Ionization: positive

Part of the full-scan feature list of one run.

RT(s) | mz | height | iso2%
333 | 790.553 | 2.9e3 | -
334 | 216.089 | 2.9e3 | -
334 | 247.894 | 2.3e3 | -
334 | 165.047 | 6.7e3 | -
334 | 233.080 | 2.7e3 | -
334 | 216.950 | 2.1e3 | -
334 | 455.381 | 6.9e3 | -
334 | 219.899 | 3.4e3 | -
335 | 278.027 | 3.3e3 | -
335 | 787.600 | 2.7e3 | -
335 | 759.570 | 2.7e3 | -
335 | 147.035 | 6.7e3 | -
335 | 236.070 | 2.0e3 | -
335 | 434.309 | 3.2e3 | -
335 | 245.917 | 2.5e3 | -
335 | 603.533 | 3.9e3 | -
335 | 703.571 | 3.3e3 | -
335 | 249.918 | 2.3e3 | -
335 | 306.120 | 2.1e3 | -
336 | 126.991 | 6.1e3 | -
336 | 256.958 | 3.8e3 | -
336 | 371.262 | 2.9e3 | -
336 | 278.030 | 3.4e3 | -
336 | 169.977 | 3.2e3 | -
336 | 297.872 | 2.2e3 | -
337 | 175.133 | 6.7e3 | -
337 | 103.075 | 2.7e3 | -
337 | 375.218 | 2.6e3 | -
337 | 463.265 | 2.6e3 | -
337 | 167.549 | 5.6e3 | -
337 | 375.212 | 2.4e3 | -
337 | 321.131 | 2.2e3 | -
337 | 170.096 | 2.8e3 | -
337 | 413.268 | 2.2e3 | -
338 | 447.376 | 4.6e3 | -
338 | 234.040 | 2.4e3 | -
338 | 236.999 | 6.6e3 | -
338 | 605.545 | 5.5e3 | -
338 | 447.385 | 4.5e3 | -
338 | 371.269 | 3.1e3 | -
338 | 239.969 | 8.5e3 | -
338 | 156.987 | 2.6e3 | -
338 | 400.270 | 2.5e3 | -
339 | 125.086 | 4.8e3 | -
339 | 217.104 | 3.5e3 | -
339 | 460.268 | 3.2e3 | -
339 | 437.188 | 3.1e3 | -
339 | 350.253 | 4.9e3 | -
339 | 437.194 | 3.9e3 | -
339 | 344.878 | 2.3e3 | -
339 | 289.928 | 2.2e3 | -
339 | 236.073 | 2.0e3 | -
339 | 782.559 | 2.1e3 | -
340 | 255.013 | 3.3e3 | -
340 | 412.774 | 2.7e3 | -
340 | 629.548 | 2.4e3 | -
340 | 414.755 | 2.9e3 | -
340 | 299.893 | 2.0e3 | -
340 | 239.966 | 8.0e3 | -
340 | 384.292 | 2.8e3 | -
340 | 389.251 | 2.5e3 | -
340 | 204.890 | 2.3e3 | -
341 | 446.312 | 7.0e3 | -
341 | 761.584 | 5.3e3 | -
341 | 389.245 | 2.9e3 | -
341 | 125.082 | 4.9e3 | -
341 | 256.958 | 3.4e3 | -
341 | 344.872 | 2.5e3 | -
341 | 272.936 | 8.2e3 | -
341 | 218.151 | 5.3e3 | -
341 | 236.070 | 2.0e3 | -
341 | 218.974 | 3.3e3 | -
341 | 261.110 | 3.3e3 | -
342 | 241.178 | 4.1e3 | -
342 | 223.987 | 2.2e3 | -
342 | 628.533 | 2.1e3 | -
342 | 219.899 | 3.2e3 | -
342 | 215.924 | 2.3e3 | -
342 | 216.083 | 2.3e3 | -
343 | 400.269 | 2.5e3 | -
343 | 216.950 | 2.3e3 | -
343 | 229.942 | 2.0e3 | -
343 | 280.095 | 2.0e3 | -
343 | 463.260 | 2.6e3 | -
343 | 233.080 | 2.4e3 | -
343 | 73.532 | 6.6e3 | -
343 | 218.148 | 5.3e3 | -
344 | 256.958 | 3.8e3 | -
344 | 290.945 | 3.0e3 | -
344 | 478.326 | 3.1e3 | -
344 | 625.241 | 5.2e3 | -
344 | 441.207 | 3.9e3 | -
344 | 233.077 | 2.4e3 | -
345 | 278.030 | 3.2e3 | -
345 | 786.596 | 5.0e3 | -
345 | 282.903 | 3.7e3 | -
345 | 784.579 | 2.5e3 | -
345 | 266.935 | 2.0e3 | -
345 | 184.985 | 3.1e3 | -
345 | 791.565 | 2.1e3 | -
345 | 260.922 | 2.0e3 | -
346 | 240.267 | 3.1e3 | -
346 | 415.351 | 3.1e3 | -
346 | 288.270 | 2.7e3 | -
346 | 256.954 | 3.1e3 | -
346 | 242.282 | 2.1e3 | -
346 | 359.244 | 3.5e3 | -
346 | 788.619 | 3.4e3 | -
346 | 96.961 | 3.2e3 | -
346 | 137.986 | 2.7e3 | -
346 | 759.566 | 2.6e3 | -
346 | 236.070 | 2.0e3 | -
346 | 217.104 | 3.6e3 | -
347 | 273.951 | 2.5e3 | -
347 | 344.878 | 2.3e3 | -
347 | 177.949 | 4.2e3 | -
347 | 124.963 | 2.7e3 | -
347 | 437.187 | 2.6e3 | -
347 | 787.603 | 2.5e3 | -
348 | 258.278 | 6.0e3 | -
348 | 478.294 | 4.7e3 | -
348 | 282.903 | 3.6e3 | -
348 | 304.301 | 8.1e3 | -
348 | 703.568 | 4.5e3 | -
348 | 526.298 | 2.1e3 | -
348 | 218.151 | 5.0e3 | -
348 | 337.272 | 2.7e3 | -
348 | 216.950 | 2.3e3 | -
348 | 166.104 | 2.2e3 | -
348 | 289.927 | 2.2e3 | -
349 | 361.273 | 4.1e3 | -
349 | 215.927 | 2.2e3 | -
349 | 629.546 | 2.1e3 | -
349 | 414.761 | 2.9e3 | -
349 | 606.552 | 3.1e3 | -
349 | 169.978 | 2.7e3 | -
349 | 497.198 | 2.6e3 | -
349 | 270.625 | 2.0e3 | -
350 | 256.299 | 5.6e3 | -
350 | 299.217 | 3.4e3 | -
350 | 278.027 | 3.2e3 | -
350 | 437.194 | 2.9e3 | -
351 | 703.576 | 5.9e3 | 18
351 | 299.899 | 2.1e3 | -
351 | 282.907 | 3.7e3 | -
351 | 219.899 | 2.6e3 | -
352 | 759.563 | 2.5e3 | -
352 | 266.932 | 2.0e3 | -
352 | 437.188 | 2.9e3 | -
352 | 219.896 | 2.3e3 | -
352 | 430.883 | 2.2e3 | -
352 | 344.873 | 2.4e3 | -
352 | 240.968 | 2.2e3 | -
353 | 278.024 | 3.0e3 | -
353 | 217.107 | 3.9e3 | -
353 | 230.141 | 2.0e3 | -
353 | 256.958 | 3.8e3 | -
354 | 414.754 | 3.0e3 | -
354 | 289.922 | 2.2e3 | -
354 | 278.027 | 2.9e3 | -
355 | 400.272 | 2.8e3 | -
355 | 166.101 | 2.3e3 | -
355 | 412.774 | 3.0e3 | -
355 | 233.080 | 2.5e3 | -
355 | 629.547 | 2.1e3 | -
356 | 261.110 | 3.5e3 | -
356 | 413.274 | 2.8e3 | -
356 | 463.260 | 2.6e3 | -
356 | 299.893 | 2.0e3 | -
356 | 101.948 | 4.8e3 | -
356 | 177.951 | 4.1e3 | -
356 | 412.781 | 2.5e3 | -
356 | 215.927 | 2.3e3 | -
356 | 257.975 | 2.0e3 | -
357 | 137.987 | 2.7e3 | -
357 | 236.070 | 2.4e3 | -
357 | 219.896 | 2.2e3 | -
357 | 247.891 | 2.0e3 | -
357 | 241.979 | 3.2e3 | -
357 | 437.190 | 2.7e3 | -
357 | 223.987 | 2.0e3 | -
357 | 236.999 | 6.8e3 | -
357 | 280.098 | 2.1e3 | -
357 | 439.188 | 2.0e3 | -
358 | 217.104 | 3.6e3 | -
358 | 439.195 | 2.2e3 | -
358 | 256.954 | 3.7e3 | -
358 | 255.010 | 3.4e3 | -
358 | 283.020 | 2.5e3 | -
358 | 628.535 | 2.1e3 | -
359 | 457.400 | 8.2e3 | -
359 | 218.148 | 4.7e3 | -
359 | 278.027 | 3.2e3 | -
359 | 344.871 | 2.5e3 | -
359 | 787.597 | 2.8e3 | -
359 | 313.240 | 2.2e3 | -
359 | 273.955 | 2.2e3 | -
359 | 234.037 | 2.7e3 | -
359 | 289.927 | 2.4e3 | -
359 | 532.382 | 2.0e3 | -
360 | 414.752 | 2.7e3 | -
360 | 343.293 | 2.4e3 | -
360 | 290.945 | 3.0e3 | -
360 | 215.927 | 2.5e3 | -
360 | 166.104 | 2.4e3 | -
360 | 313.234 | 2.3e3 | -
361 | 319.192 | 8.2e3 | -
361 | 100.110 | 4.8e3 | -
361 | 259.990 | 3.9e3 | -
361 | 453.173 | 3.3e3 | -
361 | 204.889 | 3.1e3 | -
361 | 200.936 | 2.2e3 | -
361 | 349.056 | 2.3e3 | -
361 | 327.077 | 6.6e3 | -
361 | 249.918 | 2.4e3 | -
362 | 278.027 | 3.4e3 | -
362 | 216.089 | 2.9e3 | -
362 | 257.975 | 2.2e3 | -
362 | 261.124 | 2.9e3 | -
362 | 784.582 | 2.4e3 | -
362 | 504.305 | 2.2e3 | -
362 | 606.562 | 2.5e3 | -
363 | 125.085 | 6.3e3 | -
363 | 282.907 | 3.7e3 | -
363 | 369.349 | 4.7e3 | -
363 | 788.611 | 3.3e3 | -
363 | 787.602 | 3.2e3 | -
363 | 234.040 | 2.7e3 | -
363 | 330.336 | 7.8e3 | -
364 | 177.955 | 4.2e3 | -
364 | 344.872 | 2.5e3 | -
364 | 168.024 | 4.5e3 | -
364 | 417.139 | 2.0e3 | -
364 | 337.101 | 6.1e3 | -
364 | 289.153 | 3.8e3 | -
364 | 272.933 | 7.9e3 | -
364 | 266.932 | 2.2e3 | -
364 | 463.260 | 2.1e3 | -
365 | 758.566 | 6.4e3 | -
365 | 369.354 | 4.8e3 | -
365 | 177.953 | 3.8e3 | -
365 | 603.528 | 3.4e3 | -
365 | 606.552 | 2.7e3 | -
365 | 238.943 | 2.0e3 | -
365 | 126.990 | 5.4e3 | -
365 | 282.903 | 3.4e3 | -
365 | 298.040 | 2.5e3 | -
365 | 784.585 | 2.4e3 | -
365 | 249.918 | 2.4e3 | -
366 | 219.899 | 2.4e3 | -
366 | 273.951 | 2.0e3 | -
366 | 232.930 | 5.2e3 | -
366 | 256.958 | 3.6e3 | -
367 | 217.104 | 4.7e3 | -
367 | 216.086 | 2.7e3 | -
367 | 218.971 | 2.6e3 | -
367 | 255.010 | 2.8e3 | -
367 | 166.101 | 2.6e3 | -
368 | 759.562 | 2.8e3 | -
368 | 216.947 | 2.0e3 | -
368 | 234.037 | 3.1e3 | -
368 | 215.927 | 2.3e3 | -
368 | 365.134 | 2.8e3 | -
369 | 239.966 | 7.6e3 | -
369 | 282.903 | 3.5e3 | -
369 | 218.151 | 4.8e3 | -
369 | 233.077 | 2.3e3 | -
370 | 605.547 | 6.6e3 | -
370 | 256.954 | 3.5e3 | -
370 | 137.990 | 2.1e3 | -
370 | 282.907 | 3.8e3 | -
370 | 261.127 | 2.9e3 | -
370 | 223.990 | 2.0e3 | -
370 | 236.999 | 5.9e3 | -
370 | 412.776 | 3.1e3 | -
370 | 218.974 | 2.7e3 | -
370 | 784.579 | 2.6e3 | -
371 | 216.086 | 2.4e3 | -
371 | 332.334 | 2.4e3 | -
371 | 463.254 | 2.1e3 | -
371 | 398.763 | 3.2e3 | -
371 | 278.024 | 3.0e3 | -
371 | 414.754 | 2.6e3 | -
371 | 280.098 | 2.2e3 | -
372 | 234.040 | 3.5e3 | -
372 | 166.105 | 2.7e3 | -
372 | 215.924 | 2.4e3 | -
372 | 126.990 | 5.3e3 | -
372 | 788.609 | 3.4e3 | -
373 | 147.034 | 4.9e3 | -
373 | 255.010 | 3.4e3 | -
373 | 435.288 | 2.6e3 | -
373 | 259.631 | 4.0e3 | -
373 | 354.280 | 3.2e3 | -
373 | 475.210 | 2.9e3 | -
373 | 298.234 | 2.1e3 | -
373 | 230.141 | 2.0e3 | -
374 | 522.354 | 2.5e3 | -
374 | 216.950 | 2.4e3 | -
374 | 168.565 | 2.3e3 | -
374 | 236.070 | 2.2e3 | -
374 | 502.288 | 2.1e3 | -
374 | 398.767 | 3.3e3 | -
374 | 255.013 | 3.0e3 | -
374 | 215.927 | 2.5e3 | -
374 | 344.875 | 2.5e3 | -
375 | 412.780 | 3.4e3 | -
375 | 801.491 | 3.5e3 | -
375 | 256.954 | 3.4e3 | -
375 | 233.077 | 2.2e3 | -
375 | 239.088 | 2.0e3 | -
375 | 218.148 | 3.9e3 | -
375 | 780.542 | 3.1e3 | -
375 | 627.532 | 4.3e3 | -
376 | 735.481 | 2.2e3 | -
376 | 125.083 | 6.5e3 | -
376 | 232.927 | 4.8e3 | -
376 | 126.992 | 4.8e3 | -
376 | 313.234 | 4.3e3 | -
376 | 454.291 | 2.0e3 | -
376 | 691.460 | 4.8e3 | -
376 | 371.769 | 3.8e3 | -
377 | 217.104 | 4.8e3 | -
377 | 736.518 | 4.5e3 | -
377 | 729.411 | 3.8e3 | -
377 | 413.786 | 2.1e3 | -
377 | 369.351 | 4.7e3 | -
377 | 365.712 | 2.2e3 | -
377 | 692.489 | 7.7e3 | 14
377 | 685.387 | 6.0e3 | 20
377 | 343.195 | 5.8e3 | -
377 | 664.721 | 5.6e3 | -
377 | 147.037 | 5.5e3 | -
377 | 530.324 | 3.1e3 | -
377 | 693.490 | 2.9e3 | -
377 | 218.974 | 2.4e3 | -
378 | 704.573 | 4.1e3 | -
378 | 412.774 | 3.7e3 | -
378 | 241.973 | 2.7e3 | -
378 | 282.903 | 3.7e3 | -
378 | 321.183 | 6.6e3 | -
378 | 496.337 | 4.1e3 | -
378 | 278.024 | 2.6e3 | -
378 | 104.107 | 2.1e3 | -
379 | 641.362 | 7.4e3 | -
379 | 402.356 | 6.9e3 | -
379 | 759.574 | 3.2e3 | -
379 | 289.927 | 2.1e3 | -
379 | 641.370 | 7.2e3 | -
379 | 117.957 | 3.7e3 | -
379 | 371.763 | 3.5e3 | -
379 | 414.755 | 2.5e3 | -
379 | 166.101 | 2.4e3 | -
379 | 233.077 | 2.0e3 | -
380 | 238.943 | 2.3e3 | -
380 | 491.241 | 2.2e3 | -
380 | 299.170 | 8.1e3 | -
380 | 147.034 | 5.9e3 | -
380 | 478.328 | 4.2e3 | -
380 | 218.151 | 3.9e3 | -
380 | 603.529 | 3.5e3 | -
381 | 413.269 | 3.5e3 | -
381 | 277.659 | 2.8e3 | -
381 | 341.301 | 2.0e3 | -
381 | 237.002 | 5.6e3 | -
381 | 256.954 | 3.0e3 | -
381 | 493.540 | 3.9e3 | -
381 | 509.285 | 7.3e3 | -
381 | 255.144 | 5.6e3 | -
381 | 488.583 | 5.4e3 | -
381 | 437.199 | 5.3e3 | -
381 | 573.303 | 2.1e3 | -
382 | 255.942 | 8.5e3 | -
382 | 356.277 | 5.2e3 | -
382 | 546.360 | 3.2e3 | -
382 | 223.987 | 2.3e3 | -
382 | 465.261 | 5.7e3 | -
382 | 405.467 | 5.3e3 | -
382 | 315.179 | 5.0e3 | -
382 | 217.104 | 4.6e3 | -
382 | 449.506 | 4.4e3 | -
382 | 377.207 | 4.3e3 | -
382 | 121.064 | 3.2e3 | -
382 | 282.907 | 3.5e3 | -
382 | 234.040 | 3.5e3 | -
382 | 502.335 | 3.0e3 | -
382 | 344.871 | 2.3e3 | -
383 | 147.034 | 5.0e3 | -
383 | 227.127 | 4.0e3 | -
383 | 502.327 | 3.0e3 | -
383 | 414.762 | 2.6e3 | -
383 | 463.262 | 4.6e3 | -
383 | 784.583 | 3.0e3 | -
383 | 372.272 | 2.5e3 | -
383 | 211.118 | 2.1e3 | -
383 | 126.988 | 4.4e3 | -
383 | 666.465 | 3.5e3 | -
383 | 759.564 | 3.4e3 | -
383 | 507.288 | 2.4e3 | -
383 | 168.564 | 2.0e3 | -
